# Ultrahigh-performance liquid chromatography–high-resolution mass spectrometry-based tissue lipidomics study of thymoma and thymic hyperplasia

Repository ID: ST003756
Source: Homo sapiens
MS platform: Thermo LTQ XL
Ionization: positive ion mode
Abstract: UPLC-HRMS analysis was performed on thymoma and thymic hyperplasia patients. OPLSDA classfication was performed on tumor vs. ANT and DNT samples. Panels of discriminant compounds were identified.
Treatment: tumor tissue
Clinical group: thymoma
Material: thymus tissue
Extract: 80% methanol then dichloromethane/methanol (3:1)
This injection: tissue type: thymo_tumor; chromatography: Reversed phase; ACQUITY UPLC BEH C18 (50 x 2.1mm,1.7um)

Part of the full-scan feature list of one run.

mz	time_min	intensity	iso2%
662.603	13.95	1.8e4	-
822.596	13.97	1.3e4	-
806.604	13.99	7.4e4	10
988.726	13.99	3.4e4	19
828.644	13.99	1.9e4	-
902.695	13.99	1.8e4	20
636.590	13.99	1.5e4	-
330.336	14.00	2.8e4	-
798.599	14.02	7.2e4	8
624.627	14.02	6.5e4	6
384.346	14.04	6.0e4	-
429.404	14.06	1.1e5	-
552.569	14.06	4.0e4	-
836.613	14.06	2.1e4	-
682.631	14.06	1.2e4	-
1134.784	14.07	3.6e4	28
760.583	14.12	6.3e4	-
810.599	14.12	4.7e4	7
832.618	14.12	3.4e4	15
544.455	14.12	1.6e4	-
436.341	14.14	9.1e4	-
623.644	14.14	8.7e4	6
708.509	14.14	2.8e4	-
828.688	14.14	2.0e4	-
692.617	14.16	8.8e4	6
756.588	14.16	2.0e4	-
516.423	14.16	1.6e4	-
643.525	14.18	2.3e4	-
659.499	14.19	1.2e4	-
630.616	14.21	4.4e4	10
595.612	14.21	3.5e4	-
675.674	14.21	1.8e4	-
716.637	14.21	1.3e4	-
813.559	14.24	1.9e4	-
815.725	14.24	1.6e4	-
883.644	14.26	6.6e4	18
813.613	14.26	5.6e4	13
813.768	14.26	3.3e4	27
813.519	14.26	1.9e4	-
762.635	14.26	1.5e4	-
813.857	14.26	1.3e4	-
688.605	14.26	1.2e4	-
825.658	14.27	3.9e4	-
732.588	14.27	1.9e4	-
203.549	14.27	1.4e4	-
851.636	14.27	1.3e4	-
782.567	14.27	1.3e4	-
835.662	14.29	8.5e4	12
814.601	14.29	2.4e4	-
816.708	14.31	2.5e4	-
203.424	14.31	2.5e4	-
196.787	14.31	1.7e4	-
283.741	14.31	1.6e4	-
758.567	14.31	1.4e4	-
203.674	14.31	1.2e4	-
892.675	14.32	9.1e4	16
813.726	14.32	8.4e4	26
813.762	14.32	5.6e4	-
813.741	14.32	5.0e4	24
813.634	14.32	4.9e4	-
814.727	14.32	4.4e4	-
813.569	14.32	2.2e4	-
549.569	14.32	1.3e4	-
533.546	14.34	2.2e4	-
826.691	14.34	1.8e4	-
850.630	14.34	1.4e4	-
198.676	14.34	1.2e4	-
848.612	14.35	4.7e4	-
786.600	14.35	3.8e4	-
824.611	14.35	3.0e4	14
196.789	14.35	1.9e4	-
832.601	14.35	1.2e4	-
478.496	14.37	6.8e4	-
813.650	14.37	5.6e4	-
946.715	14.37	3.1e4	19
866.659	14.38	4.0e4	-
639.638	14.38	2.4e4	-
918.690	14.38	2.4e4	16
273.493	14.38	1.2e4	-
628.600	14.40	9.2e4	7
688.585	14.40	2.4e4	-
857.628	14.40	1.4e4	-
652.621	14.41	2.3e4	-
787.634	14.41	1.8e4	-
787.711	14.41	1.7e4	-
800.659	14.43	9.9e4	13
646.595	14.43	3.3e4	-
668.593	14.43	3.0e4	-
646.634	14.43	2.1e4	-
879.699	14.43	1.8e4	-
602.584	14.43	1.2e4	-
665.653	14.45	7.0e4	7
1150.115	14.45	2.7e4	32
868.676	14.46	8.6e4	14
924.740	14.46	4.9e4	18
1008.016	14.46	3.0e4	30
896.709	14.46	2.8e4	18
626.569	14.49	1.8e4	-
672.626	14.49	1.6e4	-
672.589	14.49	1.6e4	-
